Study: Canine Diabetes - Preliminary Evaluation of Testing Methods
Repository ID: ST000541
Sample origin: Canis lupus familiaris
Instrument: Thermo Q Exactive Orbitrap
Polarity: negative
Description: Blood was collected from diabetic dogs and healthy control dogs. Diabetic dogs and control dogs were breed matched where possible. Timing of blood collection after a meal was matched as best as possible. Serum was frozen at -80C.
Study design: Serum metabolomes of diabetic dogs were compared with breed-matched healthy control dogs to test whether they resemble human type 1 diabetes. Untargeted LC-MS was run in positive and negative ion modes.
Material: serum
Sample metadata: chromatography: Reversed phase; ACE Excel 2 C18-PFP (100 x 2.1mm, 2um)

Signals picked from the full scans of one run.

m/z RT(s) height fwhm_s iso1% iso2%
397.2205 657 4.3e5 2 22 4
365.2098 657 2.0e5 2 20 31
248.9603 657 1.7e5 83 - -
387.1918 657 6.8e4 2 24 35
624.3131 657 6.7e4 2 30 -
114.9898 657 6.7e4 83 - -
459.1915 657 6.6e4 2 19 -
229.1443 659 4.5e5 2 11 -
251.1271 659 6.3e4 2 - -
395.1821 659 1.3e5 2 23 -
624.3128 660 6.9e4 2 - -
119.9470 660 1.3e5 31 - -
102.9566 661 5.2e5 31 - -
91.0296 661 6.7e4 12 - -
241.1445 661 2.4e5 2 15 -
450.2791 663 9.4e4 4 - -
439.2468 663 1.2e5 4 25 35
397.2206 664 3.8e5 2 23 4
365.2098 664 2.2e5 2 17 30
459.1918 664 6.6e4 2 23 -
387.1920 664 6.3e4 2 25 29
150.0672 664 6.3e4 32 - -
465.2082 664 6.0e4 2 22 -
335.1861 664 5.9e4 2 25 -
449.2757 665 3.8e5 4 - -
253.1445 665 1.1e5 2 15 -
239.1289 666 7.5e4 2 17 -
179.0712 667 1.6e5 3 - -
180.0794 667 1.1e5 4 - -
88.0036 667 1.1e5 21 - -
251.1287 667 1.3e5 2 18 -
241.1445 667 2.4e5 2 19 -
258.9156 667 7.7e4 83 - -
361.1326 668 3.7e5 5 20 5
399.1481 668 7.4e4 5 25 -
307.1299 668 1.8e5 2 17 -
190.0510 668 8.9e4 2 - -
453.2859 669 4.6e5 2 25 5
407.2798 669 3.2e5 2 28 5
110.0359 669 1.8e5 40 - -
120.0567 669 1.6e5 32 - -
475.2678 669 9.0e4 2 25 -
111.0200 669 8.3e4 105 - -
136.0516 669 1.9e5 32 - -
134.0361 669 1.5e5 33 - -
109.0406 670 3.9e5 40 - -
239.0596 670 2.0e5 3 - -
148.0517 670 1.3e5 40 - -
125.0356 670 1.1e5 49 - -
140.0466 670 9.9e4 32 - -
119.0251 670 6.5e4 79 - -
232.9854 670 7.9e4 2 - -
288.1452 671 3.3e5 2 15 -
214.0722 671 1.6e5 2 10 -
495.2235 672 1.2e5 2 34 -
237.0743 672 1.1e5 3 21 -
298.9428 672 8.1e4 5 - -
211.1338 672 6.1e4 2 - -
125.0972 673 9.5e4 3 10 -
393.1667 676 8.5e4 2 19 -
227.1288 677 3.5e5 2 14 -
251.1286 677 7.6e4 2 - -
199.0975 678 6.7e4 4 - -
288.1451 678 2.6e5 2 16 -
214.0721 678 2.0e5 2 9 -
171.0666 678 1.4e5 3 9 -
253.1444 679 4.2e5 2 16 -
275.1263 679 6.3e4 2 - -
187.1338 679 5.2e5 2 10 -
290.1972 679 1.4e5 14 17 -
188.9514 680 8.9e4 4 - -
275.0594 680 6.3e4 6 - -
190.9478 680 6.1e4 2 - -
260.9160 680 6.1e4 31 - -
121.0520 682 1.1e5 40 - -
91.0296 682 7.3e4 20 - -
127.0513 682 6.6e4 32 - -
243.1599 683 9.7e4 3 17 -
329.2330 683 2.4e5 3 22 -
100.9607 684 1.1e5 84 - -
349.1020 684 2.4e5 3 22 -
164.8359 684 1.3e5 6 - -
170.8708 684 1.1e5 5 - -
390.0694 684 6.7e4 3 - -
348.1669 684 6.4e4 3 - -
462.0695 685 1.4e5 3 - -
221.0821 685 3.4e5 2 14 -
384.0536 685 6.9e4 2 - -
335.1864 685 6.1e4 2 - -
400.0987 685 4.5e5 3 - -
157.0520 685 1.4e5 8 - -
360.1110 685 1.3e5 3 - -
366.0492 685 1.2e5 2 - -
345.1561 685 1.2e5 2 - -
177.0409 685 5.9e4 6 - -
91.0547 685 5.0e5 2 8 -
145.0519 685 3.2e5 9 - -
163.0627 685 2.9e5 5 - -
838.3524 685 1.9e5 1 46 -
124.0516 685 1.7e5 38 - -
613.2078 685 1.6e5 2 - -
132.0567 685 1.5e5 9 - -
410.0537 685 1.4e5 3 - -
159.0672 685 1.0e5 3 - -
832.3334 685 9.7e4 1 - -
164.0469 685 8.8e4 1 - -
150.0672 685 7.9e4 10 - -
98.9955 685 7.4e4 2 - -
186.0785 685 6.9e4 2 - -
121.0407 685 6.6e4 1 - -
384.0829 685 6.4e4 1 - -
619.1517 685 6.4e4 2 - -
118.0661 685 6.3e4 1 - -
123.0200 685 6.2e4 1 - -
310.1294 685 3.1e5 2 19 -
389.9964 685 2.0e5 2 33 69
619.2238 685 1.4e5 2 - -
362.0998 686 2.1e5 4 - -
179.0562 686 1.9e5 128 - -
107.0361 686 4.0e5 32 - -
122.0361 686 2.9e5 28 - -
131.0362 686 2.4e5 19 - -
130.0411 686 2.4e5 63 - -
116.0254 686 1.8e5 142 - -
121.0520 686 1.3e5 33 - -
152.0463 686 1.1e5 2 - -
175.0625 686 1.1e5 7 - -
118.0410 686 1.0e5 69 - -
133.0520 686 1.0e5 2 - -
401.1840 686 9.6e4 2 - -
315.1808 686 2.2e5 2 12 -
140.0465 686 8.5e4 32 - -
82.9715 686 9.1e4 277 - -
253.1442 686 7.8e4 2 - -
658.2356 686 7.6e4 1 - -
652.2193 687 9.3e4 1 - -
373.1286 687 9.0e4 3 - -
148.0517 687 1.4e5 26 - -
149.0467 687 9.9e4 9 - -
123.9021 687 8.4e4 3 - -
123.0564 687 7.8e4 36 - -
125.8997 687 6.4e4 1 - -
172.0629 687 6.1e4 3 - -
349.1401 687 5.2e5 2 18 -
401.1105 687 1.4e5 2 - -
100.0037 687 1.1e5 18 - -
108.0202 687 8.4e4 1 - -
360.1572 687 7.7e4 1 37 -
949.3677 687 6.2e4 1 - -
186.0562 687 5.1e5 2 13 -
399.1223 687 2.3e5 2 18 -
211.1343 687 1.4e5 2 - -
691.2306 687 1.1e5 2 35 -
955.3847 687 9.1e4 2 54 -
431.0047 687 8.9e4 1 - -
451.0662 687 6.6e4 3 - -
433.0928 687 4.8e5 2 19 -
439.1096 687 3.4e5 3 23 -
363.0908 687 2.0e5 2 23 -
449.0651 687 1.6e5 2 - -
388.1133 687 1.3e5 2 - -
130.0658 687 1.2e5 2 - -
429.0066 687 1.1e5 1 - -
697.2454 687 8.7e4 2 47 -
155.1077 688 7.2e4 2 - -
429.0816 688 6.5e4 2 - -
501.0805 688 9.2e4 3 28 -
172.8676 688 7.0e4 6 - -
126.8810 688 6.7e4 4 - -
152.0465 688 7.2e4 34 - -
93.0074 689 1.0e5 14 - -
196.0250 689 8.5e4 63 21 -
113.9890 689 1.7e5 623 - -
146.9386 690 4.6e5 191 - -
248.9802 690 3.7e5 2 - -
294.9855 690 1.6e5 2 - -
166.9243 690 1.1e5 62 - -
243.1599 690 3.5e5 2 15 -
92.0250 691 3.7e5 70 - -
88.9877 691 2.8e5 13 - -
387.2863 691 8.8e4 3 22 -
277.1442 691 8.0e4 2 22 -
164.9569 691 7.0e4 78 - -
146.9610 692 1.2e5 56 - -
180.9730 692 3.4e5 124 - -
164.9272 692 3.4e5 59 - -
331.2489 693 7.5e4 3 21 -
513.2449 694 1.2e5 2 29 -
503.2167 694 6.0e4 2 31 35
201.1495 694 6.8e4 3 16 -
102.9566 694 5.0e5 124 - -
242.9433 694 3.7e5 68 - -
271.1085 695 7.1e4 3 19 -
180.1029 697 1.7e5 2 11 -
310.9309 697 8.3e4 65 - -
107.0442 698 1.4e5 74 - -
365.2098 698 1.4e5 4 23 34
251.0924 698 7.7e4 2 - -
207.1025 698 6.4e4 2 - -
95.0248 699 8.6e4 34 - -
85.0039 699 5.6e5 155 - -
253.1444 699 1.7e5 2 18 -
255.1601 700 3.5e5 2 16 -
397.2205 700 3.1e5 4 22 4
201.1496 701 6.3e4 3 - -
331.2496 702 1.1e5 2 19 -
180.8996 702 1.1e5 124 - -
584.3566 702 1.0e5 4 37 -
93.0074 704 9.7e4 3 - -
258.9156 705 8.2e4 125 - -
445.2961 705 9.8e4 2 30 -
88.9877 705 2.7e5 18 - -
91.0296 705 8.3e4 109 - -
335.1863 705 2.3e5 2 30 -
311.1863 706 1.8e5 2 19 -
193.0868 706 8.2e4 2 - -
325.2019 709 1.2e5 2 16 -
102.9487 709 6.0e4 156 - -
93.0074 710 1.1e5 8 - -
207.1389 711 1.6e5 3 14 -
257.1758 711 9.2e4 2 13 -
187.1339 711 7.7e4 11 - -
201.9912 712 1.3e5 3 10 34
331.2491 713 1.1e5 2 22 -
98.0244 714 8.8e4 111 - -
239.1652 714 1.3e5 2 17 -
307.1548 714 1.0e5 2 24 -
92.9277 714 7.7e4 98 - -
248.9603 715 1.6e5 126 - -
117.0202 716 6.9e4 14 - -
170.9442 716 8.0e4 85 - -
90.9332 717 6.1e4 34 - -
257.1757 717 2.1e5 2 17 -
314.1608 717 2.0e5 2 16 -
240.0877 717 1.0e5 2 - -
93.0074 718 1.1e5 17 - -
88.9877 720 2.5e5 5 - -
309.1707 720 3.7e5 2 18 -
183.1025 720 6.1e4 3 - -
213.1496 722 2.6e5 2 12 -
104.9537 722 1.8e5 99 - -
214.0873 723 6.5e4 2 16 26
279.1599 724 6.3e4 2 19 -
177.0919 726 8.7e4 2 14 -
236.1416 726 7.7e4 3 18 -
88.9877 726 1.7e5 11 - -
236.1055 727 1.4e5 2 14 -
361.1631 727 3.9e5 2 20 2
329.1524 727 1.5e5 2 20 29
221.1543 727 1.2e5 2 17 -
273.2071 727 8.5e4 2 14 -
220.1459 727 6.6e4 2 - -
429.1508 727 6.4e4 2 19 -
351.1344 727 6.2e4 2 23 35
395.2437 727 8.4e4 2 29 -
213.1496 727 1.8e5 2 13 -
431.2206 727 7.1e4 2 25 26
146.9660 730 1.7e5 63 - -
169.1233 730 7.4e4 2 - -
377.1580 730 7.9e4 3 17 -
239.1652 730 1.0e5 2 15 -
207.1389 731 2.7e5 3 14 -
243.1963 732 9.3e4 2 16 -
88.9877 732 1.7e5 3 - -
119.9470 732 1.5e5 63 - -
129.9758 734 2.2e5 63 - -
313.2384 735 1.2e5 2 18 -
435.2961 735 6.4e4 2 19 -
197.9631 736 1.0e5 62 - -
136.8947 737 1.1e5 75 - -
287.2226 737 6.0e4 2 22 -
435.2962 740 2.9e5 2 24 5
425.2676 740 8.4e4 2 21 26
114.9898 742 6.8e4 137 - -
309.1707 745 2.1e5 5 19 -
277.1806 745 7.9e4 2 17 -
313.2385 746 7.1e4 2 20 -
92.0066 747 2.9e5 133 - -
271.1914 748 8.4e4 3 17 -
588.3305 749 7.3e4 7 - -
309.1707 751 3.6e5 2 19 -
315.2538 751 6.4e4 2 23 -
488.2378 751 7.8e4 4 29 -
283.1913 752 9.8e4 2 24 -
785.4738 752 2.5e5 2 47 43
437.2405 752 1.3e5 3 26 -
512.2992 754 1.2e5 3 29 -
500.2782 754 1.1e5 5 28 -
191.1077 754 4.6e5 3 13 -
435.2500 756 1.7e5 2 26 -
307.1162 756 9.0e4 2 17 -
195.1389 756 6.4e4 2 - -
146.9659 759 1.5e5 33 - -
300.0669 759 6.5e4 3 16 -
562.3146 759 8.4e4 3 36 -
215.1651 760 8.2e4 2 - -
140.9861 760 1.9e5 335 - -
398.9363 761 1.1e5 6 - -
315.2538 762 3.5e5 2 20 3
269.2122 763 6.7e4 2 22 -
368.9763 763 2.1e5 7 - -
239.1288 764 1.2e5 3 15 -
412.9663 764 4.9e5 7 - -
224.0617 764 2.8e5 200 - -
239.1652 764 1.8e5 2 16 -
588.3303 765 1.3e5 5 32 -
429.1510 765 6.3e4 2 28 -
351.1343 766 7.9e4 2 21 34
329.1523 766 1.3e5 2 18 32
393.1008 766 1.2e5 2 36 -
441.1062 766 6.3e4 2 - -
383.2417 767 6.3e4 2 21 -
313.0784 768 3.0e5 3 27 17
538.3148 768 4.1e5 3 29 9
347.1835 769 7.1e4 2 23 -
279.1963 769 4.6e5 2 19 -
112.9986 769 1.5e5 5 - -
476.2782 773 2.1e5 2 29 5
249.1494 774 6.7e4 2 21 -
500.2783 774 4.9e5 2 28 6
249.1130 776 1.4e5 2 14 -
263.1651 776 1.1e5 2 22 -
383.2413 777 3.1e5 2 23 -
285.2070 777 1.8e5 2 18 -
351.2306 777 1.5e5 2 21 30
554.3018 778 7.6e4 3 29 35
632.3179 779 1.2e5 2 28 -
295.1549 779 2.8e5 2 17 -
309.2070 779 1.1e5 2 22 -
578.3018 779 8.6e4 3 30 35
656.3182 779 1.2e5 3 39 -
112.9986 780 1.3e5 9 - -
164.8972 780 7.0e4 47 - -
90.9332 782 8.7e4 66 - -
224.5633 782 8.4e4 168 - -
509.1241 782 6.3e4 17 - -
544.2658 782 7.3e4 2 31 -
524.2780 782 7.1e4 2 29 -
526.3158 783 8.3e4 3 32 14
255.1600 785 3.1e5 3 16 -
211.1703 785 2.0e5 2 16 -
118.9237 785 1.0e5 31 - -
313.2384 785 8.4e4 2 25 -
271.2277 785 7.2e4 2 - -
612.3302 786 9.5e4 2 46 -
578.3018 787 1.8e5 3 30 40
121.9047 787 1.6e5 34 - -
660.2612 787 1.5e5 3 48 16
130.9361 787 7.3e4 6 - -
119.9075 787 4.5e5 47 - -
656.3179 787 2.6e5 3 36 8
165.8944 787 2.1e5 50 - -
528.3068 787 6.0e4 2 36 -
265.1476 787 4.5e5 8 - -
554.3017 787 2.7e5 3 34 37
101.9411 787 6.2e4 57 - -
632.3179 788 3.9e5 3 31 8
636.2608 788 2.1e5 3 40 15
526.2932 788 1.3e5 2 32 -
700.3052 788 6.2e4 3 36 -
504.3050 788 8.6e4 3 - -
174.9260 788 8.5e4 34 - -
361.1631 788 6.6e4 3 - -
266.1510 788 7.3e4 8 - -
279.1963 789 2.3e5 2 20 -
224.0926 791 2.1e5 2 12 -
295.2275 791 3.3e5 2 20 -
297.1527 791 1.6e5 25 - -
266.1032 791 8.2e4 2 8 -
118.9236 792 8.6e4 5 - -
614.3460 793 1.3e5 2 39 9
246.8861 793 6.6e4 89 - -
277.1807 794 2.4e5 2 21 -
452.2783 795 8.0e4 2 28 -
526.2938 795 1.3e5 2 31 5
271.2277 796 3.9e5 2 18 -
313.2383 796 1.1e5 3 19 -
112.9986 798 1.4e5 4 - -
590.3460 799 7.0e4 3 31 -
614.3460 800 3.2e5 3 31 9
146.9659 800 1.1e5 24 - -
271.0641 800 6.4e4 2 25 -
241.1808 801 1.3e5 2 17 -
608.3177 802 1.1e5 4 32 -
612.2608 802 9.0e4 3 35 -
530.3017 802 7.6e4 3 35 35
311.2226 804 2.7e5 2 19 -
118.9235 805 9.1e4 2 - -
145.9416 805 1.3e5 157 - -
189.9314 807 2.0e5 207 - -
116.8949 807 7.4e4 14 - -
478.2940 808 7.1e4 3 28 -
590.3461 808 2.2e5 3 - -
91.0297 808 8.2e4 16 - -
591.3495 809 7.3e4 3 - -
509.1240 810 8.0e4 23 - -
99.9254 811 2.5e5 70 - -
92.0066 812 2.4e5 17 - -
118.9234 812 6.3e4 4 - -
112.9986 812 1.3e5 9 - -
